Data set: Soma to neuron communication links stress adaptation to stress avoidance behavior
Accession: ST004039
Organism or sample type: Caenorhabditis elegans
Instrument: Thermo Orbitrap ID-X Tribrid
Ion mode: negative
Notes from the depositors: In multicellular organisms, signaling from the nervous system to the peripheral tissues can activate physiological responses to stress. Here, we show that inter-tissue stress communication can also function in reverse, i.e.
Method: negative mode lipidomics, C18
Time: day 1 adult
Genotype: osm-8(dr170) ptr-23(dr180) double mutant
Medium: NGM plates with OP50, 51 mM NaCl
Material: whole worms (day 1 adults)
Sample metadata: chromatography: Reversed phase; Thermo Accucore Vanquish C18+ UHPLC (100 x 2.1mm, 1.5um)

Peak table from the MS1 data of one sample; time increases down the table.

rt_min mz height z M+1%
8.96 750.528 2.3e5 1 55
8.96 722.476 2.2e5 1 48
8.99 870.547 1.2e5 - -
9.02 671.465 9.9e4 - -
9.02 862.559 5.3e4 - -
9.04 808.513 3.3e5 1 40
9.04 746.497 1.8e5 1 40
9.04 784.513 1.1e5 - -
9.04 709.481 9.3e4 - -
9.07 868.510 4.7e4 - -
9.07 416.200 4.6e4 - -
9.09 660.461 3.1e5 1 48
9.09 758.534 7.5e4 - -
9.09 509.260 4.8e4 - -
9.12 721.481 1.6e5 - -
9.12 479.250 4.9e4 - -
9.14 748.491 3.6e5 1 46
9.14 908.562 1.7e5 1 55
9.14 408.348 1.1e5 - -
9.14 685.541 9.7e4 - -
9.14 491.213 5.1e4 - -
9.17 698.476 3.4e5 1 47
9.17 314.010 5.7e4 - -
9.17 334.159 4.5e4 - -
9.19 896.562 1.6e5 1 62
9.19 742.502 8.8e4 - -
9.19 858.547 5.1e4 - -
9.19 457.317 5.0e4 - -
9.22 697.481 6.4e4 - -
9.22 401.291 5.9e4 - -
9.24 852.575 4.1e5 - -
9.24 627.520 2.3e5 1 43
9.24 965.536 1.9e5 1 64
9.24 776.523 1.6e5 1 60
9.24 301.093 6.5e4 - -
9.24 289.093 6.3e4 - -
9.24 321.192 4.9e4 - -
9.24 367.176 4.9e4 - -
9.27 710.476 3.4e5 1 41
9.27 768.518 1.7e5 1 51
9.27 854.582 7.8e4 - -
9.27 281.103 7.1e4 - -
9.27 705.473 5.7e4 - -
9.29 735.496 2.0e5 - -
9.29 331.213 5.2e4 - -
9.32 736.491 3.4e5 1 45
9.32 407.314 1.6e5 - -
9.32 637.254 1.2e5 - -
9.32 441.213 7.2e4 - -
9.34 645.497 9.0e4 - -
9.34 972.594 7.7e4 - -
9.34 591.302 6.3e4 - -
9.34 300.153 5.3e4 - -
9.34 483.369 4.9e4 - -
9.37 780.517 6.3e4 - -
9.37 439.379 6.1e4 - -
9.37 476.258 5.2e4 - -
9.37 404.200 5.2e4 - -
9.37 742.539 5.0e4 - -
9.40 853.578 2.1e5 - -
9.40 822.528 7.9e4 1 69
9.40 273.979 6.0e4 - -
9.42 762.507 2.3e5 1 50
9.42 555.384 1.9e5 - -
9.42 396.348 1.5e5 - -
9.42 920.562 6.7e4 - -
9.42 405.249 5.0e4 - -
9.45 693.473 2.3e5 1 47
9.45 834.528 1.1e5 - -
9.45 742.502 5.3e4 - -
9.45 577.323 5.2e4 - -
9.47 485.457 3.1e5 1 33
9.47 697.481 1.8e5 - -
9.47 309.280 5.3e4 - -
9.47 740.524 4.9e4 - -
9.50 724.492 1.7e5 1 52
9.50 659.466 1.2e5 1 53
9.50 499.327 5.5e4 - -
9.50 744.554 4.7e4 - -
9.52 850.559 2.9e5 - -
9.52 599.446 8.4e4 - -
9.52 411.311 7.1e4 - -
9.55 864.630 1.7e5 - -
9.55 864.520 1.2e5 - -
9.55 810.528 1.1e5 - -
9.55 442.390 8.6e4 - -
9.55 791.486 7.6e4 - -
9.55 325.275 6.6e4 - -
9.55 774.506 6.2e4 - -
9.55 383.316 5.7e4 - -
9.55 698.479 5.5e4 - -
9.55 529.338 4.8e4 - -
9.57 648.461 1.7e5 - -
9.57 397.223 7.5e4 - -
9.57 383.244 7.5e4 - -
9.57 867.550 6.5e4 - -
9.57 427.343 4.5e4 - -
9.57 477.307 4.4e4 - -
9.60 946.578 3.2e5 1 51
9.60 366.337 1.2e5 - -
9.60 784.512 6.6e4 - -
9.60 420.232 5.2e4 - -
9.62 772.513 2.6e5 1 43
9.62 473.275 9.9e4 - -
9.62 381.373 9.1e4 - -
9.62 734.497 6.5e4 - -
9.62 780.518 6.0e4 - -
9.62 409.296 5.2e4 - -
9.62 587.307 4.6e4 - -
9.67 792.518 3.3e5 1 45
9.67 761.581 2.4e5 1 47
9.67 760.512 1.4e5 1 57
9.67 685.480 8.0e4 - -
9.67 513.307 4.6e4 - -
9.70 415.306 5.1e4 - -
9.73 764.544 3.8e5 1 45
9.73 739.539 3.6e5 - -
9.73 934.578 1.3e5 1 41
9.73 340.293 7.2e4 - -
9.73 397.296 5.4e4 - -
9.75 884.562 1.2e5 1 51
9.75 283.228 1.0e5 - -
9.75 257.240 5.2e4 - -
9.75 520.284 4.4e4 - -
9.78 806.534 8.5e4 - -
9.78 334.159 4.6e4 - -
9.80 922.578 1.7e5 - -
9.80 735.497 1.2e5 - -
9.83 712.492 3.9e5 1 35
9.83 878.591 1.6e5 1 62
9.83 752.523 7.3e4 - -
9.83 755.486 6.3e4 - -
9.83 551.271 5.8e4 - -
9.83 764.523 5.7e4 - -
9.83 289.993 4.9e4 - -
9.85 674.476 2.8e5 1 39
9.85 700.324 1.3e5 1 34
9.85 742.538 5.6e4 - -
9.85 469.317 5.3e4 - -
9.85 257.212 5.2e4 - -
9.85 281.176 4.6e4 - -
9.88 747.497 3.0e5 1 51
9.88 772.513 2.4e5 1 41
9.88 577.323 5.0e4 - -
9.88 507.281 4.6e4 - -
9.90 790.539 4.0e5 1 54
9.90 972.593 2.1e5 1 61
9.90 403.161 6.7e4 - -
9.90 409.332 5.6e4 - -
9.90 517.229 4.9e4 - -
9.93 739.479 1.8e5 1 44
9.93 893.565 5.7e4 1 61
9.93 402.221 5.1e4 - -
9.95 897.548 1.1e5 - -
9.95 876.575 7.1e4 - -
9.98 788.523 1.3e5 - -
9.98 796.549 5.0e4 - -
10.00 686.476 1.9e5 1 35
10.00 411.238 5.8e4 - -
10.00 346.159 5.0e4 - -
10.00 563.307 5.0e4 - -
10.03 810.528 1.7e5 1 39
10.03 730.502 9.7e4 - -
10.03 723.496 8.0e4 - -
10.03 507.244 6.8e4 - -
10.03 321.192 6.6e4 - -
10.03 311.114 6.4e4 - -
10.03 274.101 6.3e4 - -
10.03 439.306 4.8e4 - -
10.05 461.239 2.3e5 - -
10.05 818.495 1.9e5 1 53
10.05 475.254 1.8e5 - -
10.05 884.563 1.7e5 1 43
10.05 761.580 1.6e5 1 49
10.05 766.538 1.3e5 - -
10.05 385.186 1.2e5 - -
10.05 453.358 7.2e4 - -
10.05 529.302 7.0e4 - -
10.05 589.286 5.7e4 - -
10.05 301.093 5.2e4 - -
10.05 411.275 5.2e4 - -
10.08 756.518 2.1e5 1 40
10.08 403.233 1.6e5 - -
10.08 1480.039 1.2e5 1 109
10.08 374.190 9.3e4 - -
10.08 387.275 6.6e4 - -
10.08 254.220 5.5e4 - -
10.08 341.124 5.4e4 - -
10.08 563.271 5.3e4 - -
10.08 607.334 4.9e4 - -
10.08 455.374 4.7e4 - -
10.08 448.227 4.6e4 - -
10.11 733.502 2.1e5 1 38
10.11 345.228 1.2e5 - -
10.11 267.160 6.9e4 - -
10.11 499.291 6.9e4 - -
10.11 483.332 6.6e4 - -
10.11 485.312 6.0e4 - -
10.13 667.332 2.0e5 1 42
10.13 728.523 1.2e5 - -
